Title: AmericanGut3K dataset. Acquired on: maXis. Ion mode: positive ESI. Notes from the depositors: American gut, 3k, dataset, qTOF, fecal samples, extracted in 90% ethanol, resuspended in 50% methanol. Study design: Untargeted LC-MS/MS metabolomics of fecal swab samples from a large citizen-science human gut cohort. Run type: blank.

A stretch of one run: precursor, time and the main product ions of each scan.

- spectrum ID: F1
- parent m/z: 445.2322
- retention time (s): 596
M/Z, Abundance
443.3403, 100
443.2980, 80
402.9787, 9
401.8774, 22
399.2318, 70
377.0238, 13
358.1149, 11
341.1944, 26
331.2030, 12
284.8080, 24
234.9982, 22
206.8986, 11
117.0212, 18
90.9776, 16

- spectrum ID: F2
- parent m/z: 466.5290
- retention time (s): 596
M/Z, Abundance
466.5341, 100
464.5222, 2
461.9652, 3
448.3054, 2
447.2135, 3
437.0036, 3
423.3553, 2
421.3639, 4
349.1672, 2
281.9649, 2
253.0758, 3
239.1432, 2
191.9039, 3
177.9294, 3
167.0625, 4
162.9946, 3
161.0792, 3
150.1363, 2

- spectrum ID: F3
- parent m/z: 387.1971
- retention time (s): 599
M/Z, Abundance
387.1984, 100
385.2577, 31
384.9694, 4
384.1761, 7
371.2392, 4
342.1926, 4
341.9110, 3
341.1960, 10
318.9938, 5
317.9775, 3
295.1864, 3
228.0871, 5
220.9559, 5
215.0185, 6
202.8894, 4
175.0341, 6
133.0878, 4
107.0867, 5

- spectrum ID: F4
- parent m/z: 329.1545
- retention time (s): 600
M/Z, Abundance
327.2074, 65
327.1702, 79
310.3080, 100
287.3076, 59
284.8200, 88
283.1440, 91
246.8743, 56
221.8685, 79
216.1582, 100
198.1737, 65
158.9625, 82
123.9426, 74

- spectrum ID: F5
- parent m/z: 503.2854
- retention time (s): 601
M/Z, Abundance
503.2839, 100
501.3311, 29
459.2885, 9
458.2912, 15
457.2744, 7
457.0670, 3
437.2356, 6
436.9322, 6
411.2629, 6
399.2293, 9
343.1714, 5
336.9935, 9
284.8105, 4
265.1430, 5
216.9180, 6
168.0738, 16
151.1104, 6
126.0290, 4

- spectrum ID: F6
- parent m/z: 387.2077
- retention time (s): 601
M/Z, Abundance
385.2928, 40
385.2542, 100
385.2183, 22
372.2293, 18
351.2906, 11
341.2003, 42
318.9425, 18
289.2273, 15
257.1330, 14
257.0577, 18
252.9633, 10
252.8718, 11
238.2160, 13
236.2039, 13
226.2651, 10
219.1039, 11
208.9267, 14
132.9871, 17

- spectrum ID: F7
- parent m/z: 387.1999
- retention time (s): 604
M/Z, Abundance
387.1951, 100
385.2635, 29
385.2239, 5
371.1751, 4
343.2001, 3
341.2087, 5
323.3988, 5
319.1544, 3
312.2845, 7
295.2110, 3
283.1469, 6
221.1415, 4
218.9171, 5
216.9230, 7
211.1047, 4
90.9794, 4
87.0446, 5
80.9455, 3

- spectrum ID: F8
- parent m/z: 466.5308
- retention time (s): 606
M/Z, Abundance
466.5352, 100
464.5296, 4
421.3549, 6
407.2031, 4
396.9849, 3
285.8048, 2
267.1365, 3
255.1432, 2
253.1276, 2
244.1275, 2
242.2845, 3
239.1496, 5
239.1038, 3
181.8014, 2
171.0998, 3
162.0527, 3
89.0604, 7
89.0409, 2

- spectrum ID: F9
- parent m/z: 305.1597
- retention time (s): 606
M/Z, Abundance
305.1555, 100
303.1774, 10
303.1545, 10
303.1023, 18
284.2422, 12
236.9909, 5
91.0532, 9
90.9777, 21

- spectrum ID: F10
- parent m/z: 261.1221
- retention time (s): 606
M/Z, Abundance
252.7869, 74
245.1527, 64
244.1765, 87
219.8843, 49
202.1083, 100
191.9773, 67
159.9748, 69
121.0302, 77
115.9688, 74

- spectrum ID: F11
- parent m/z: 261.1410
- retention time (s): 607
M/Z, Abundance
259.1228, 76
202.8992, 100
179.1000, 63
121.0824, 79
91.9767, 68

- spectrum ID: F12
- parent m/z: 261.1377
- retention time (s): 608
M/Z, Abundance
174.1282, 58
171.0804, 100

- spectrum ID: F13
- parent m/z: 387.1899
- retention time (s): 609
M/Z, Abundance
385.2573, 100
385.1744, 24
371.1990, 17
344.9731, 10
343.2015, 10
341.1931, 40
341.1231, 14
338.3445, 22
321.1651, 17
283.1567, 13
219.0651, 15
216.9104, 15
133.9733, 16
131.0694, 9
95.0865, 11
89.0599, 13

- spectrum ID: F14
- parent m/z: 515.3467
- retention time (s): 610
M/Z, Abundance
513.4340, 50
512.3669, 46
495.3618, 36
469.3245, 100
405.7817, 57
385.2370, 41
359.2828, 46
346.9535, 33
309.8265, 34
293.1710, 37
288.9487, 44
237.1549, 31
217.1820, 33
206.9167, 63
181.9370, 40
150.9362, 49
90.9751, 46
80.9489, 31

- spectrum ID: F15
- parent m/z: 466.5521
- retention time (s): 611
M/Z, Abundance
464.5276, 56
452.3322, 28
421.3579, 63
396.9882, 44
347.2131, 42
283.1766, 31
267.1399, 100
255.2333, 33
249.1381, 44
230.9794, 36
227.0380, 33
224.1501, 42
167.0875, 37
162.0514, 37
149.1355, 38
147.1260, 46
115.0690, 32
90.9789, 57

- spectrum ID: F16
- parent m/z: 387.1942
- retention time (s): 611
M/Z, Abundance
387.1978, 100
385.2557, 28
371.2262, 5
341.1920, 7
339.3626, 11
320.0086, 6
304.9799, 5
283.0599, 5
220.9499, 5
216.9214, 8
161.0176, 4
148.9368, 3
109.0645, 4
90.9772, 4
82.9454, 4
80.9465, 8

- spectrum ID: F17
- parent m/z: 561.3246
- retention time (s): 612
M/Z, Abundance
561.3231, 100
559.5154, 19
559.3831, 97
559.3033, 10
559.2155, 7
515.3096, 13
445.2552, 6
353.2202, 5
329.1848, 5
282.2809, 7
279.1504, 6
273.1428, 6
253.1412, 6
180.1140, 9
176.1056, 6
140.0424, 7
103.0380, 5
80.9464, 6

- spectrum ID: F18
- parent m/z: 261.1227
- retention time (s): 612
M/Z, Abundance
259.1532, 97
244.1699, 54
241.0341, 65
219.1356, 54
218.1879, 57
204.1062, 46
189.0394, 86
162.0959, 100
133.9759, 65
92.9845, 73
90.9767, 73

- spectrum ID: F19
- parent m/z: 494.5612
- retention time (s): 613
M/Z, Abundance
494.5646, 100
490.8038, 2
490.2543, 2
481.3002, 2
465.7800, 3
449.9621, 2
437.2316, 3
407.3409, 3
325.1164, 2
294.1764, 2
254.8974, 4
246.7997, 2
242.2767, 6
203.8107, 2
199.0945, 2
160.9671, 2
158.9612, 3
80.9471, 2

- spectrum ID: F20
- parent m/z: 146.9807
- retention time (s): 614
M/Z, Abundance
146.9802, 19
134.9669, 5
133.9583, 13
123.9641, 100
118.0879, 5

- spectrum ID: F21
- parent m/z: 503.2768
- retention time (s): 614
M/Z, Abundance
501.3700, 55
501.3319, 17
500.9722, 25
500.3180, 20
458.3151, 28
457.2704, 100
424.2007, 18
417.2560, 25
341.3073, 21
322.9622, 22
319.1740, 19
287.9957, 27
242.9114, 18
232.9759, 30
196.9832, 28
190.0397, 30
165.9110, 17
137.0806, 43

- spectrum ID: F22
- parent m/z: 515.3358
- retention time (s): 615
M/Z, Abundance
513.1970, 73
512.3804, 76
495.8349, 78
469.3161, 81
467.9184, 84
411.2549, 89
350.9893, 84
324.3146, 81
315.0122, 76
294.0864, 78
288.9631, 84
286.9906, 100
234.9273, 84
233.0789, 97
225.8996, 100
206.9180, 73
190.9066, 70
162.9955, 81

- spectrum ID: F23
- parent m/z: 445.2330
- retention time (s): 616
M/Z, Abundance
443.7297, 15
443.3038, 100
400.2278, 22
399.2307, 32
374.0585, 11
371.2751, 21
371.2219, 10
343.1895, 9
341.2031, 32
316.8436, 14
304.9881, 18
293.1713, 12
235.0244, 13
228.9275, 11
206.8924, 12
195.8292, 16
153.0938, 19
82.9448, 21

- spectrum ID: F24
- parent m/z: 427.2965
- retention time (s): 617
M/Z, Abundance
425.2914, 71
417.2408, 33
390.8698, 33
390.3916, 33
387.2575, 43
386.9944, 47
358.2084, 32
290.9536, 69
287.1636, 29
258.9857, 39
246.0204, 33
239.1471, 37
226.9510, 33
200.9928, 37
155.1006, 33
142.1668, 55
130.9707, 40
90.9749, 100

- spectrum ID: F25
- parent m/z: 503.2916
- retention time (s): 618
M/Z, Abundance
503.2867, 100
501.3476, 7
501.2979, 11
500.3905, 5
457.2814, 19
455.3042, 8
443.3336, 7
436.0327, 10
411.2808, 9
399.2432, 7
383.1229, 7
353.1544, 5
265.0244, 7
208.9070, 6
184.8951, 9
171.0622, 6
168.0735, 7
111.1148, 7

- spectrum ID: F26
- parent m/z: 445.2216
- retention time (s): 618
M/Z, Abundance
443.3332, 77
443.2966, 100
443.2505, 22
443.1417, 23
402.9726, 18
400.9606, 19
399.2259, 43
381.3130, 15
341.1986, 15
229.0178, 18
190.9019, 32
177.0201, 35
87.0429, 23

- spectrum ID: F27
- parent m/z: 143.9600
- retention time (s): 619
M/Z, Abundance
131.9623, 11
121.9656, 100
117.9791, 11

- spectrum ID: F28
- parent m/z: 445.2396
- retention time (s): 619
M/Z, Abundance
445.2383, 100
443.3341, 26
443.2900, 25
443.2028, 3
400.2402, 7
399.2365, 17
359.0318, 4
348.0534, 4
341.1955, 9
316.7824, 5
255.1521, 4
223.0637, 3
205.9938, 4
176.0328, 5
148.9380, 3
107.9652, 6
107.0476, 4
88.0445, 5

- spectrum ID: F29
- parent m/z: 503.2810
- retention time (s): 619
M/Z, Abundance
503.2829, 100
501.3348, 13
501.2925, 7
501.2010, 7
487.2853, 7
462.9861, 8
458.2794, 7
457.2819, 9
445.2329, 7
413.2682, 6
399.2195, 8
367.0361, 10
266.0071, 6
241.1066, 6
229.1438, 7
170.0800, 6
140.9775, 8
80.9447, 6

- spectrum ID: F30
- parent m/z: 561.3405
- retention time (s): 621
M/Z, Abundance
559.5195, 62
559.4655, 9
559.3789, 100
558.6046, 4
541.4009, 4
515.3200, 7
461.2870, 5
418.1764, 3
347.8256, 4
330.8429, 4
282.2856, 10
281.2985, 4
277.8017, 4
229.1373, 5
191.0850, 5
175.1321, 4
157.0995, 4
90.9738, 6

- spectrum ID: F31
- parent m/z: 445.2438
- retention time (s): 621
M/Z, Abundance
445.2375, 100
443.3401, 11
443.2952, 26
443.2037, 8
443.1122, 8
402.2241, 4
400.2444, 7
399.2304, 5
350.1268, 4
309.8894, 3
307.1131, 3
289.1544, 5
232.0622, 6
206.8919, 3
203.8631, 5
154.9853, 4
147.1151, 3
115.9636, 3

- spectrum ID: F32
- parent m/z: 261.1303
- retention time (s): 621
M/Z, Abundance
261.1318, 100
246.0530, 7
243.8934, 10
232.0901, 7
231.0275, 4
204.1056, 5
191.9001, 5
123.0461, 6
116.9689, 4
91.9817, 10

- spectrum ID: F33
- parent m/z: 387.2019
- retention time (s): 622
M/Z, Abundance
387.1993, 100
385.2635, 32
385.2171, 6
367.6810, 3
363.1830, 3
342.1874, 3
341.1879, 8
333.1457, 3
329.0208, 4
324.8784, 3
302.1783, 5
284.1953, 4
283.1486, 6
254.9902, 4
249.9307, 3
158.9725, 3
122.0724, 3
80.9466, 3

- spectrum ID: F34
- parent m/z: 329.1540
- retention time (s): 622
M/Z, Abundance
329.1552, 100
327.2188, 6
327.1454, 9
316.1815, 6
284.1551, 7
281.9041, 5
268.9910, 5
268.0932, 4
263.8839, 8
254.2148, 7
242.1072, 5
90.9778, 15

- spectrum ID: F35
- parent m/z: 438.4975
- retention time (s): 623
M/Z, Abundance
436.9823, 18
436.4279, 21
421.3475, 19
395.2211, 19
377.2740, 23
377.1569, 17
370.0111, 20
352.6790, 36
317.2171, 23
301.1795, 17
228.2002, 30
204.1289, 30
185.1318, 27
177.1636, 27
133.9729, 25
123.1178, 20
98.9840, 26
87.0433, 100

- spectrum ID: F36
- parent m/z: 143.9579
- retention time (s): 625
M/Z, Abundance
141.9806, 10
131.9626, 27
121.9662, 100
116.9666, 7
102.9573, 5

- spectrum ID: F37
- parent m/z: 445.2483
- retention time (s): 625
M/Z, Abundance
445.2426, 100
443.3124, 15
443.2340, 4
443.2010, 6
442.3668, 6
411.8870, 6
399.2433, 8
394.1427, 4
378.9150, 3
375.0248, 3
369.3517, 4
341.1992, 3
333.1075, 4
308.9535, 4
161.0809, 5

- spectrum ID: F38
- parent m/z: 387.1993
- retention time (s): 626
M/Z, Abundance
387.1970, 100
385.2972, 9
385.2548, 32
385.1782, 4
384.9034, 3
380.9605, 4
343.2047, 4
341.3094, 6
341.1929, 10
318.1830, 3
302.7269, 3
287.0945, 4
283.1497, 7
218.9215, 5
218.8935, 5
208.0069, 5
177.1112, 4
82.9423, 4

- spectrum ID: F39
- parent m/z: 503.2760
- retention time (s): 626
M/Z, Abundance
503.2809, 100
501.4262, 4
501.3350, 11
501.2204, 4
500.3943, 5
497.1652, 4
473.2058, 7
457.2899, 15
457.2454, 4
441.9720, 6
437.1664, 5
436.0239, 5
399.2351, 6
359.0582, 8
320.0016, 7
251.1582, 7
144.1038, 6

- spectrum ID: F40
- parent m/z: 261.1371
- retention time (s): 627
M/Z, Abundance
205.1557, 60
189.0506, 40
175.9516, 76
145.9611, 55
107.9629, 100
90.9755, 57

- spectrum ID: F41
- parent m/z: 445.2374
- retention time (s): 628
M/Z, Abundance
445.2410, 100
443.3301, 17
443.3025, 19
443.1655, 4
442.2834, 7
403.2066, 5
399.2351, 8
398.0719, 5
390.7072, 6
341.1923, 8
340.9802, 5
337.2233, 4
310.9731, 4
283.1584, 5
275.8914, 4
260.8779, 4
260.7201, 6
141.9834, 7

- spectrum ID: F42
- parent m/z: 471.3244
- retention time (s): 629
M/Z, Abundance
471.3302, 100
469.3150, 7
469.2096, 6
468.5335, 7
468.2465, 4
428.9763, 4
427.4297, 4
406.1406, 4
405.2878, 5
400.9980, 3
400.9658, 3
368.9759, 5
336.9858, 3
259.0528, 5
236.9519, 4
218.9225, 4
162.9985, 4

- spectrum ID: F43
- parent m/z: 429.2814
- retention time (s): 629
M/Z, Abundance
429.2836, 68
427.2975, 100
361.1434, 9
343.2223, 8
339.2510, 10
242.9847, 7
212.9283, 8
202.9818, 9
191.0433, 8
164.9229, 8
158.9675, 23
137.0581, 9
123.0393, 10
82.9469, 10

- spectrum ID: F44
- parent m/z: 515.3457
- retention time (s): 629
M/Z, Abundance
513.3656, 52
473.2933, 28
472.8903, 44
469.3202, 100
468.8331, 33
457.7358, 78
455.3243, 31
451.9068, 34
381.7909, 28
336.8005, 44
289.1062, 33
288.8365, 36
275.0993, 45
247.9178, 45
244.8474, 45
167.0475, 55
115.9621, 38
113.1252, 33

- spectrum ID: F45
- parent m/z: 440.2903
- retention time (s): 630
M/Z, Abundance
438.5065, 100
438.4358, 5
438.3325, 4
438.2300, 4
436.4690, 5
425.3058, 4
423.3293, 3
395.1912, 6
373.9530, 4
347.8449, 3
338.7137, 4
304.9833, 4
282.1252, 5
227.2004, 5
203.1292, 7
186.2182, 6
127.1129, 4
87.0446, 7
